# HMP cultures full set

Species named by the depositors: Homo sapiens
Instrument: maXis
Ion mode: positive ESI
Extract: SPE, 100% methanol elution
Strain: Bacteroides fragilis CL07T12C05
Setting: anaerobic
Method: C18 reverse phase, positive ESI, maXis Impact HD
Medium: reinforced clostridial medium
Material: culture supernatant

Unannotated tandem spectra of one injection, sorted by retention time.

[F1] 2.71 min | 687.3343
229.155 / 100
440.251 / 27
217.082 / 21
212.103 / 17
120.080 / 16
685.369 / 14
230.160 / 14
86.095 / 12
167.083 / 12
189.087 / 9
288.118 / 9
207.112 / 8
534.218 / 8
185.093 / 8
171.075 / 8
535.266 / 7
441.253 / 7
309.147 / 7
184.107 / 6
183.152 / 6
157.096 / 6
678.827 / 5

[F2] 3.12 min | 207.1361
207.134 / 100
119.078 / 23
107.017 / 13
193.040 / 13
188.955 / 12
174.068 / 12
204.102 / 12
133.073 / 11
144.010 / 10
174.115 / 9
190.103 / 9
125.979 / 8
139.087 / 8
143.989 / 8
188.974 / 8
125.077 / 7
189.152 / 6

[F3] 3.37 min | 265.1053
265.105 / 100
215.993 / 16
134.037 / 12
104.108 / 10
133.065 / 10
167.051 / 10
203.875 / 9
232.125 / 9
263.161 / 9
237.109 / 9
127.993 / 7
163.112 / 7
243.129 / 7
184.025 / 6
216.950 / 5

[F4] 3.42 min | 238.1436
238.140 / 100
178.124 / 66
148.071 / 16
107.075 / 8
189.097 / 8
157.015 / 7
133.101 / 7
151.139 / 7
196.064 / 7
185.083 / 7
219.014 / 7
233.068 / 7
108.079 / 6
168.902 / 6
136.108 / 6
146.999 / 6
223.116 / 6
191.089 / 5
212.023 / 5
124.079 / 5
179.125 / 5

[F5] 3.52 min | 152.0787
138.069 / 100
129.062 / 96
110.036 / 57
133.060 / 47
99.037 / 39
105.029 / 32
124.027 / 26
114.037 / 23
109.044 / 21
110.059 / 20
125.072 / 18
138.021 / 18
95.050 / 15
130.087 / 15
129.041 / 13

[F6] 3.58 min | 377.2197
375.205 / 100
331.123 / 85
313.098 / 76
330.252 / 57
149.014 / 56
247.096 / 56
217.132 / 52
273.039 / 52
303.115 / 50
314.110 / 50
258.966 / 48
91.052 / 46
370.152 / 46
222.917 / 44
265.874 / 44
169.050 / 41
88.076 / 39
285.115 / 39
286.114 / 39
317.108 / 39
130.068 / 37
159.029 / 37

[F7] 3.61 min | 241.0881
209.061 / 100
153.070 / 22
152.063 / 21
210.064 / 14
169.066 / 9
235.015 / 4
126.047 / 4
231.091 / 4
181.145 / 3
138.064 / 3
175.976 / 3
92.044 / 3
151.070 / 3
227.061 / 2

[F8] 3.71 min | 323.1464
323.149 / 100
317.102 / 15
81.069 / 9
251.127 / 6
281.128 / 5
110.975 / 5
237.034 / 5
262.081 / 4
259.217 / 4
291.799 / 4
107.084 / 4
222.148 / 4
263.097 / 4
211.145 / 4
98.984 / 3
283.117 / 3
169.025 / 3
239.991 / 3
247.049 / 3
219.041 / 3
239.094 / 3
321.195 / 3

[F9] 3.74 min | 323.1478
323.149 / 100
251.132 / 21
281.095 / 9
318.988 / 9
193.051 / 9
83.019 / 7
276.147 / 7
280.194 / 7
321.239 / 7
135.075 / 7
321.194 / 7
197.017 / 7
263.071 / 6
261.009 / 6
261.029 / 6
221.024 / 5
274.858 / 5
278.052 / 5
303.077 / 5
317.094 / 5
219.012 / 5
320.801 / 5

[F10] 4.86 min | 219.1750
219.177 / 100
185.023 / 10
149.106 / 8
199.066 / 7
202.106 / 7
189.130 / 6
81.067 / 6
183.071 / 6
204.144 / 6
175.035 / 6
176.958 / 5
194.979 / 5
120.077 / 4
145.105 / 4
135.080 / 4
171.946 / 4
213.997 / 4

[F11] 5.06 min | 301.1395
301.143 / 100
83.086 / 16
170.995 / 14
283.281 / 14
80.050 / 13
97.065 / 13
211.012 / 11
110.073 / 11
227.105 / 11
247.090 / 11
205.977 / 10
299.174 / 10
286.892 / 9
141.068 / 7
243.005 / 7
228.825 / 7
238.856 / 7
245.958 / 5

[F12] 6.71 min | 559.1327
559.133 / 100
226.049 / 13
301.053 / 8
80.949 / 8
225.062 / 6
242.049 / 6
308.948 / 6
538.304 / 5
371.101 / 5
227.019 / 5
525.953 / 5
446.057 / 5
218.045 / 4
245.109 / 4
349.209 / 4
224.066 / 4
557.385 / 4
479.049 / 4
355.048 / 4
373.090 / 4
416.984 / 3
497.345 / 3

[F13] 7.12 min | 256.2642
256.265 / 100
251.916 / 15
89.060 / 14
83.087 / 14
233.897 / 14
203.883 / 13
253.926 / 13
94.999 / 12
240.933 / 11
195.138 / 10
153.962 / 10
219.199 / 10
79.003 / 9
221.894 / 9
230.877 / 9
209.017 / 8
246.044 / 8
234.939 / 7
234.912 / 5
98.094 / 5

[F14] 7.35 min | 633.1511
633.150 / 100
373.111 / 7
301.057 / 6
372.110 / 5
286.008 / 5
357.066 / 4
362.045 / 4
431.085 / 3
358.069 / 3
414.950 / 3
268.020 / 3
496.171 / 3
448.123 / 3
225.039 / 2
371.097 / 2
447.118 / 2
254.824 / 2
400.760 / 2
83.085 / 2
208.885 / 2
449.132 / 2
586.837 / 2

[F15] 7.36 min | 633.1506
633.151 / 100
225.044 / 7
372.105 / 6
223.058 / 4
226.039 / 4
357.070 / 3
589.346 / 3
162.001 / 3
618.602 / 3
149.038 / 2
227.018 / 2
267.000 / 2
299.045 / 2
180.870 / 2
228.027 / 2
340.117 / 2
386.739 / 2
618.818 / 2
268.965 / 2
285.068 / 2
373.097 / 2
285.009 / 2

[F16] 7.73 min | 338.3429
338.344 / 100
109.100 / 21
321.320 / 17
114.089 / 17
198.186 / 17
83.093 / 11
303.285 / 10
150.139 / 10
113.129 / 10
276.877 / 10
291.935 / 10
139.108 / 9
121.099 / 8
83.080 / 8
135.122 / 7
321.276 / 7
125.128 / 7
156.122 / 7
192.179 / 7
198.163 / 7
97.102 / 7
279.271 / 7

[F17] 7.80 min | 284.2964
284.299 / 100
279.909 / 28
228.902 / 21
261.902 / 19
212.889 / 16
97.097 / 14
248.237 / 11
259.895 / 10
141.068 / 9
279.937 / 9
240.269 / 8
92.949 / 8
230.883 / 8
245.880 / 8
251.904 / 8
240.872 / 7
156.010 / 7
257.057 / 7
238.880 / 5
254.952 / 4

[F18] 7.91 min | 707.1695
707.167 / 100
373.092 / 6
372.105 / 5
225.038 / 5
361.023 / 4
360.024 / 4
227.027 / 3
299.072 / 3
431.094 / 3
371.090 / 3
359.034 / 3
429.082 / 3
285.007 / 2
445.123 / 2
355.067 / 2
297.090 / 2
224.066 / 2
244.922 / 2
374.082 / 2
361.093 / 2
448.106 / 2
226.044 / 2

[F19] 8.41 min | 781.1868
781.187 / 100
371.102 / 15
373.101 / 10
225.059 / 9
285.006 / 7
223.059 / 6
299.064 / 6
297.083 / 6
286.004 / 5
372.095 / 5
300.058 / 5
430.083 / 5
359.017 / 4
357.069 / 4
167.051 / 4
446.128 / 4
355.080 / 4
168.053 / 3
242.841 / 3
736.028 / 3
269.001 / 3
429.093 / 3

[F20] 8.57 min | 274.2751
85.104 / 100
148.061 / 84
256.265 / 79
137.032 / 74
102.092 / 58
214.084 / 58
228.131 / 53
257.063 / 50
256.071 / 47
184.086 / 32

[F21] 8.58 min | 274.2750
102.092 / 100
216.882 / 65
238.061 / 65
254.245 / 62
88.075 / 53
190.101 / 53

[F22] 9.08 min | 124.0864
124.086 / 100
83.060 / 4

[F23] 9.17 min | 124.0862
124.086 / 100
123.965 / 16
124.038 / 5
123.090 / 5

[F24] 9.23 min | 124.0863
124.086 / 100
123.091 / 12
123.966 / 11
124.034 / 2

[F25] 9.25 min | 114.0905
114.089 / 100
97.065 / 14
92.947 / 8
96.079 / 8
99.007 / 5

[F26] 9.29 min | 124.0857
124.086 / 100
80.049 / 4
82.066 / 4
92.037 / 2

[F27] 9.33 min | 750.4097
709.383 / 100
710.385 / 46
711.382 / 45
712.383 / 13
693.353 / 12
219.095 / 8
695.355 / 6
331.146 / 5
147.116 / 5
713.387 / 4
694.345 / 3
333.069 / 3
653.320 / 3
505.192 / 3
317.042 / 3
696.342 / 3
487.201 / 3
173.135 / 2
237.108 / 2
472.152 / 2
387.206 / 2
175.109 / 2

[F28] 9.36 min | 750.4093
709.383 / 100
710.387 / 42
711.384 / 36
712.384 / 17
693.351 / 13
219.094 / 7
653.315 / 5
331.149 / 5
471.155 / 4
694.351 / 4
695.356 / 4
175.110 / 3
387.211 / 3
191.141 / 3
299.027 / 3
750.405 / 3
473.161 / 3
317.036 / 2
713.375 / 2
237.106 / 2
269.101 / 2
333.074 / 2

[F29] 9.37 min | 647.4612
647.464 / 100
147.117 / 15
235.052 / 14
347.178 / 14
291.116 / 13
441.292 / 6
148.120 / 5
385.231 / 4
403.251 / 3
189.163 / 3
367.369 / 3
309.125 / 3
236.070 / 3
347.228 / 3
290.829 / 2
405.233 / 2
442.293 / 2
181.121 / 2
280.215 / 2
464.044 / 2
595.352 / 2
616.405 / 2

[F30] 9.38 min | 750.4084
709.381 / 100
711.381 / 48
710.385 / 44
712.385 / 14
693.344 / 9
713.380 / 6
219.095 / 4
750.398 / 4
695.349 / 4
331.148 / 3
655.320 / 2
653.327 / 2
269.103 / 2
147.118 / 2
387.211 / 2
